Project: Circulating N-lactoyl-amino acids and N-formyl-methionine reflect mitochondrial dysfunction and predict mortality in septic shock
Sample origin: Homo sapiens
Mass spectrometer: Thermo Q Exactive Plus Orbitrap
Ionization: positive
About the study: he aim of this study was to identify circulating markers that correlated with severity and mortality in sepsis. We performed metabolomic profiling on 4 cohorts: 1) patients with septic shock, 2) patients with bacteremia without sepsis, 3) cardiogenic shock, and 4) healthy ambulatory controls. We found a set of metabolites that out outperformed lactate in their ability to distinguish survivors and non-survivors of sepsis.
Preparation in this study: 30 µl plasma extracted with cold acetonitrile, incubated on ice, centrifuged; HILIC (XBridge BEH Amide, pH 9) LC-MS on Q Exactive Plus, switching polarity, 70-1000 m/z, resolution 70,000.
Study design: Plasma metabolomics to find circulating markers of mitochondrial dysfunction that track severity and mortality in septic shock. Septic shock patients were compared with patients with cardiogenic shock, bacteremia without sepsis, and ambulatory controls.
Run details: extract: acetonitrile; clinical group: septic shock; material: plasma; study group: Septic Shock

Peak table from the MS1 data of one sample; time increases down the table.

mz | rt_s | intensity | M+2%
196.141 | 149 | 7.3e4 | -
101.107 | 149 | 5.3e4 | -
145.097 | 150 | 7.1e4 | -
517.302 | 151 | 2.0e5 | -
362.188 | 151 | 8.7e4 | -
218.007 | 151 | 8.4e4 | -
376.167 | 151 | 6.5e4 | -
261.131 | 151 | 5.6e4 | -
665.419 | 151 | 5.3e4 | -
416.285 | 151 | 5.0e4 | -
504.339 | 151 | 4.7e4 | -
95.086 | 151 | 4.5e4 | -
550.108 | 152 | 7.4e5 | 5
302.233 | 152 | 6.5e5 | -
393.209 | 152 | 2.2e5 | -
336.217 | 152 | 2.2e5 | -
384.274 | 152 | 2.1e5 | -
437.236 | 152 | 1.9e5 | -
349.183 | 152 | 1.7e5 | -
481.262 | 152 | 1.5e5 | -
453.210 | 152 | 1.3e5 | -
497.236 | 152 | 1.2e5 | -
535.321 | 152 | 1.2e5 | -
388.305 | 152 | 1.1e5 | -
525.288 | 152 | 1.1e5 | -
481.281 | 152 | 1.0e5 | -
102.055 | 152 | 9.3e4 | -
541.262 | 152 | 9.0e4 | -
167.079 | 152 | 7.4e4 | -
155.154 | 152 | 7.1e4 | -
361.922 | 152 | 6.8e4 | -
585.287 | 152 | 5.6e4 | -
611.107 | 152 | 5.5e4 | -
569.314 | 152 | 5.2e4 | -
120.081 | 152 | 4.4e4 | -
462.267 | 153 | 2.2e5 | -
409.184 | 153 | 1.7e5 | -
305.157 | 153 | 1.5e5 | -
493.168 | 153 | 9.7e4 | -
369.129 | 153 | 7.8e4 | -
966.617 | 153 | 7.3e4 | -
382.259 | 153 | 6.0e4 | -
345.188 | 155 | 6.7e4 | -
234.043 | 156 | 9.4e4 | -
511.202 | 156 | 8.3e4 | -
330.227 | 156 | 7.5e4 | -
102.066 | 157 | 8.0e5 | -
516.299 | 157 | 6.4e5 | -
498.288 | 157 | 4.9e5 | -
172.040 | 157 | 4.0e5 | -
480.278 | 157 | 3.6e5 | -
386.290 | 157 | 2.8e5 | -
510.354 | 157 | 2.7e5 | -
811.466 | 157 | 1.7e5 | -
85.028 | 157 | 1.3e5 | -
111.020 | 157 | 1.1e5 | -
567.080 | 157 | 9.8e4 | -
463.270 | 157 | 9.2e4 | -
407.110 | 157 | 8.3e4 | -
208.097 | 157 | 7.8e4 | -
431.203 | 157 | 7.7e4 | -
507.047 | 157 | 7.1e4 | -
448.305 | 157 | 5.6e4 | -
527.240 | 157 | 5.6e4 | -
576.236 | 157 | 5.4e4 | -
337.220 | 157 | 5.1e4 | -
937.591 | 157 | 4.9e4 | -
175.090 | 158 | 7.2e5 | 6
86.060 | 158 | 4.9e5 | -
150.058 | 158 | 4.8e5 | -
899.636 | 158 | 2.2e5 | -
391.136 | 158 | 1.8e5 | -
965.614 | 158 | 1.4e5 | -
554.255 | 158 | 1.1e5 | -
526.265 | 158 | 1.0e5 | -
122.069 | 158 | 1.0e5 | -
385.279 | 158 | 5.8e4 | -
90.037 | 158 | 4.9e4 | -
167.093 | 159 | 1.2e6 | -
987.595 | 159 | 8.7e4 | -
113.071 | 159 | 5.9e4 | -
183.077 | 161 | 1.9e5 | -
374.196 | 161 | 1.8e5 | -
314.142 | 161 | 1.4e5 | -
290.230 | 161 | 8.4e4 | -
361.278 | 161 | 4.9e4 | -
211.119 | 162 | 1.5e5 | -
312.208 | 162 | 7.9e4 | -
218.048 | 162 | 5.3e4 | -
167.093 | 163 | 1.3e6 | -
116.071 | 163 | 6.8e5 | -
267.077 | 165 | 9.6e4 | -
901.642 | 165 | 4.4e4 | -
235.119 | 166 | 1.0e6 | -
300.217 | 166 | 7.5e5 | -
358.259 | 166 | 5.4e5 | -
356.243 | 166 | 3.6e5 | -
512.335 | 166 | 2.9e5 | -
524.073 | 166 | 2.2e5 | -
410.129 | 166 | 1.8e5 | -
142.061 | 166 | 1.6e5 | -
245.096 | 166 | 1.3e5 | -
81.034 | 166 | 1.2e5 | -
429.224 | 166 | 8.9e4 | -
529.029 | 166 | 8.6e4 | -
194.066 | 166 | 8.5e4 | -
331.015 | 166 | 8.4e4 | -
864.448 | 166 | 7.7e4 | -
140.082 | 166 | 7.7e4 | -
493.984 | 166 | 5.1e4 | -
166.086 | 166 | 4.7e4 | -
128.082 | 168 | 5.3e5 | -
194.130 | 168 | 1.1e5 | -
508.326 | 168 | 6.3e4 | -
523.336 | 168 | 5.4e4 | -
248.168 | 168 | 5.3e4 | -
450.295 | 168 | 4.5e4 | -
212.103 | 169 | 1.5e5 | -
362.142 | 170 | 2.2e5 | -
167.074 | 170 | 8.9e4 | -
234.085 | 170 | 7.7e4 | -
472.164 | 170 | 6.2e4 | -
135.997 | 170 | 5.8e4 | -
647.974 | 171 | 4.6e5 | -
921.618 | 171 | 3.5e5 | 20
560.263 | 171 | 1.4e5 | -
526.070 | 171 | 8.8e4 | -
108.056 | 171 | 7.7e4 | -
494.285 | 171 | 7.6e4 | -
430.295 | 171 | 7.2e4 | -
508.660 | 171 | 5.6e4 | -
538.011 | 171 | 5.1e4 | -
488.277 | 172 | 1.1e6 | 7
842.466 | 172 | 2.2e5 | 15
256.300 | 172 | 1.9e5 | -
413.120 | 172 | 1.8e5 | -
416.306 | 172 | 1.6e5 | -
146.980 | 172 | 1.0e5 | -
132.987 | 172 | 1.0e5 | -
470.288 | 172 | 7.4e4 | -
139.087 | 172 | 5.3e4 | -
465.332 | 172 | 5.2e4 | -
571.395 | 172 | 4.9e4 | -
467.348 | 174 | 1.3e6 | -
522.077 | 174 | 5.6e5 | -
538.281 | 174 | 4.3e5 | -
149.023 | 174 | 2.6e5 | -
359.125 | 174 | 2.1e5 | -
271.165 | 174 | 2.1e5 | -
479.229 | 174 | 1.3e5 | -
143.082 | 174 | 1.1e5 | -
585.267 | 174 | 9.3e4 | -
386.124 | 174 | 8.6e4 | -
523.001 | 174 | 7.8e4 | -
639.364 | 174 | 6.4e4 | -
245.186 | 174 | 5.5e4 | -
510.380 | 174 | 5.2e4 | -
452.157 | 174 | 5.0e4 | -
173.092 | 174 | 4.8e4 | -
114.091 | 175 | 5.1e5 | -
180.066 | 175 | 2.9e5 | -
105.034 | 175 | 2.7e5 | -
125.071 | 175 | 1.8e5 | -
100.039 | 175 | 1.1e5 | -
135.044 | 175 | 7.7e4 | -
537.676 | 175 | 7.3e4 | -
139.988 | 175 | 6.9e4 | -
354.227 | 175 | 4.9e4 | -
211.133 | 175 | 4.6e4 | -
735.417 | 177 | 7.8e4 | -
508.375 | 178 | 8.3e5 | -
495.379 | 178 | 5.6e5 | 6
195.077 | 178 | 4.5e5 | 15
166.072 | 178 | 3.3e5 | -
452.328 | 178 | 3.1e5 | -
425.121 | 178 | 2.0e5 | -
757.399 | 178 | 1.7e5 | -
281.113 | 178 | 1.1e5 | -
858.461 | 178 | 1.1e5 | -
303.095 | 178 | 1.1e5 | -
281.105 | 178 | 9.3e4 | -
754.399 | 178 | 7.6e4 | -
552.352 | 178 | 7.5e4 | -
224.055 | 178 | 6.7e4 | -
469.355 | 178 | 6.6e4 | -
215.070 | 178 | 6.5e4 | -
450.289 | 178 | 4.9e4 | -
604.309 | 178 | 4.9e4 | -
856.445 | 178 | 4.9e4 | -
300.134 | 178 | 4.6e4 | -
283.104 | 180 | 9.4e5 | -
583.255 | 180 | 8.4e5 | -
112.051 | 180 | 7.7e5 | -
324.059 | 180 | 6.1e5 | 7
173.079 | 180 | 3.3e5 | -
141.139 | 180 | 2.1e5 | -
366.100 | 180 | 1.4e5 | -
303.170 | 180 | 1.1e5 | -
315.134 | 180 | 1.1e5 | -
344.156 | 180 | 9.1e4 | -
